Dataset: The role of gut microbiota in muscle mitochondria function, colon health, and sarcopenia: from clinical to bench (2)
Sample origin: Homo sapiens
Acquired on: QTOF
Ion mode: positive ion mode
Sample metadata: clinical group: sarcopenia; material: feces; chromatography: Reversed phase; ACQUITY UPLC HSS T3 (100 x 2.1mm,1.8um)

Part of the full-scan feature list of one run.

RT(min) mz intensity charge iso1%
0.83 116.070 2.7e3 - -
0.83 291.228 2.4e3 - -
0.83 70.066 2.3e3 - -
0.83 175.119 1.9e3 - -
0.83 242.042 1.7e3 - -
0.84 146.118 1.3e5 1 4
0.84 145.134 4.5e4 - -
0.84 72.081 2.9e4 1 4
0.84 118.086 1.9e4 1 4
0.84 144.102 8.6e3 - -
0.84 110.060 7.4e3 - -
0.84 128.107 4.6e3 - -
0.84 141.066 4.2e3 - -
0.84 139.050 3.7e3 - -
0.84 87.044 2.8e3 - -
0.84 194.118 2.4e3 - -
0.84 123.055 2.3e3 - -
0.84 55.054 1.8e3 - -
0.84 138.055 1.7e3 - -
0.84 160.134 2.9e5 1 5
0.84 230.186 8.3e3 1 9
0.84 229.154 6.6e3 - -
0.84 101.060 3.8e3 - -
0.84 130.087 3.5e3 - -
0.84 124.076 3.4e3 - -
0.84 84.081 2.1e3 - -
0.85 212.140 2.1e3 - -
0.85 245.186 1.9e3 - -
0.87 170.057 3.0e3 - -
0.87 274.069 2.0e3 - -
0.89 146.165 1.2e4 1 7
0.89 129.139 1.9e3 - -
0.89 122.500 1.7e3 - -
0.89 239.026 1.7e5 1 13
0.89 161.012 5.2e4 1 11
0.89 381.038 4.4e4 1 24
0.89 397.015 2.1e4 1 18
0.89 319.001 1.6e4 1 18
0.89 303.023 1.3e4 1 31
0.89 121.501 5.6e3 - -
0.89 240.987 4.9e3 - -
0.89 145.988 4.4e3 1 18
0.89 401.002 3.1e3 1 26
0.89 82.997 3.1e3 - -
0.89 225.010 2.2e3 - -
0.89 74.983 2.2e3 - -
0.89 385.030 2.1e3 1 21
0.89 116.977 1.8e3 - -
0.90 255.004 1.4e5 1 4
0.90 176.990 1.0e5 1 3
0.90 86.097 2.9e4 1 5
0.90 98.975 2.0e4 1 2
0.90 90.007 1.9e4 - -
0.90 82.494 7.1e3 - -
0.90 334.978 6.4e3 1 8
0.90 412.992 4.8e3 1 12
0.90 130.012 3.7e3 - -
0.90 91.005 3.6e3 - -
0.90 256.964 3.3e3 - -
0.90 129.514 2.8e3 - -
0.90 103.123 2.2e3 - -
0.91 258.994 3.6e3 - -
0.91 188.176 2.7e3 - -
0.91 81.991 1.9e3 - -
0.92 243.017 2.2e3 1 15
0.92 202.191 2.0e3 - -
0.93 129.013 1.2e4 - -
0.93 101.004 4.1e3 - -
0.94 94.066 2.5e5 1 4
0.94 90.507 2.9e3 - -
0.94 97.995 1.5e4 - -
0.94 137.002 5.2e3 - -
0.95 72.081 1.7e4 1 4
0.95 58.988 4.6e3 - -
0.95 90.483 4.6e3 - -
0.95 257.977 2.7e3 - -
0.95 241.999 2.3e3 - -
0.97 138.092 3.9e3 - -
0.97 118.086 2.8e3 - -
0.97 123.092 1.8e3 - -
0.98 132.102 7.8e3 1 6
0.98 130.108 2.2e3 - -
0.98 140.071 2.1e3 - -
0.99 110.060 2.8e4 1 5
0.99 105.982 1.7e3 - -
0.99 79.022 4.4e5 1 1
0.99 160.134 2.1e5 1 5
0.99 251.975 8.7e3 1 7
0.99 141.066 7.0e3 1 6
0.99 123.055 4.6e3 - -
0.99 154.097 3.9e3 1 8
0.99 192.962 3.9e3 1 10
0.99 101.060 3.1e3 - -
0.99 63.999 3.0e3 - -
1.00 265.112 1.9e4 1 10
1.00 122.072 1.6e4 1 5
1.00 144.048 4.5e3 1 6
1.00 81.045 2.3e3 - -
1.01 179.147 2.7e4 1 7
1.01 108.081 1.3e4 1 6
1.01 132.113 1.2e4 - -
1.01 146.117 1.0e4 1 6
1.03 145.134 1.8e5 1 5
1.03 86.097 4.9e4 1 4
1.03 128.107 1.8e4 1 7
1.04 152.107 4.8e3 - -
1.04 152.071 2.3e3 - -
1.05 194.118 6.3e3 1 13
1.06 196.133 2.3e3 - -
1.07 491.246 4.7e3 1 23
1.08 139.050 9.5e3 1 6
1.08 260.197 1.8e3 - -
1.09 168.113 1.2e4 1 8
1.09 95.061 2.6e3 - -
1.10 230.186 2.6e4 1 9
1.10 124.076 1.4e4 1 7
1.11 175.108 2.9e3 - -
1.11 189.124 2.9e3 - -
1.12 150.058 9.1e3 1 6
1.12 204.134 5.7e3 1 11
1.12 245.186 5.5e3 - -
1.12 219.134 4.8e3 - -
1.12 112.051 4.4e3 - -
1.12 133.032 3.0e3 - -
1.12 104.053 2.6e3 - -
1.12 227.139 2.1e3 - -
1.12 116.071 2.1e3 - -
1.12 203.139 2.0e3 - -
1.13 182.082 2.2e4 1 8
1.13 212.140 1.9e4 1 9
1.13 137.046 1.3e4 1 5
1.13 124.039 1.2e4 - -
1.13 136.076 1.1e4 1 7
1.13 165.055 8.3e3 1 8
1.13 195.113 7.5e3 - -
1.13 136.062 7.2e3 - -
1.13 165.131 4.8e3 - -
1.13 220.120 4.4e3 1 13
1.13 70.066 3.5e3 - -
1.13 235.119 2.0e3 - -
1.14 145.134 6.4e4 - -
1.14 128.107 6.0e3 - -
1.14 123.044 3.0e3 - -
1.14 233.149 2.9e3 1 13
1.14 236.114 2.5e3 - -
1.14 204.087 2.1e3 - -
1.14 231.145 2.1e3 - -
1.14 288.199 1.9e3 - -
1.14 166.087 8.4e3 1 10
1.14 69.070 6.5e3 - -
1.14 258.181 4.4e3 1 15
1.16 180.102 1.6e4 1 10
1.16 247.129 3.6e3 1 14
1.16 196.097 3.5e3 1 14
1.17 153.035 1.5e4 1 7
1.17 125.040 5.5e3 - -
1.17 164.107 3.1e3 - -
1.17 259.049 3.0e3 - -
1.17 97.045 2.7e3 - -
1.17 229.118 2.5e3 - -
1.17 170.061 2.1e3 - -
1.17 274.013 2.1e3 - -
1.17 125.059 2.0e3 - -
1.17 97.065 1.9e3 - -
1.18 143.070 2.3e3 - -
1.19 159.150 8.5e5 1 7
1.19 142.123 6.4e4 1 5
1.19 103.123 5.5e3 - -
1.19 74.061 1.8e3 - -
1.20 86.097 3.5e5 1 3
1.20 132.102 2.3e5 1 3
1.20 330.122 2.0e3 - -
1.22 230.070 3.4e3 - -
1.23 229.155 3.8e4 1 8
1.23 122.096 2.2e4 - -
1.23 226.155 4.6e3 1 12
1.24 142.098 5.1e3 1 7
1.25 166.073 1.4e4 1 6
1.25 161.009 2.2e3 - -
1.27 222.112 1.9e3 1 20
1.28 189.043 5.2e3 1 8
1.28 427.230 2.8e3 1 17
1.29 137.046 1.4e4 1 4
1.29 176.989 7.9e3 - -
1.29 138.092 2.6e3 1 13
1.29 291.070 1.9e3 - -
1.30 121.065 1.7e4 1 10
1.31 284.098 1.9e3 - -
1.32 203.139 4.0e3 1 12
1.32 152.057 3.7e3 - -
1.32 156.113 2.7e3 - -
1.33 251.974 1.9e3 - -
1.33 244.202 2.4e3 1 14
1.36 210.112 9.6e3 1 10
1.37 230.102 4.5e3 1 10
1.38 124.024 3.1e3 - -
1.41 123.055 1.9e3 - -
1.42 153.066 2.7e3 - -
1.43 217.155 1.3e4 1 9
1.43 86.061 2.1e3 - -
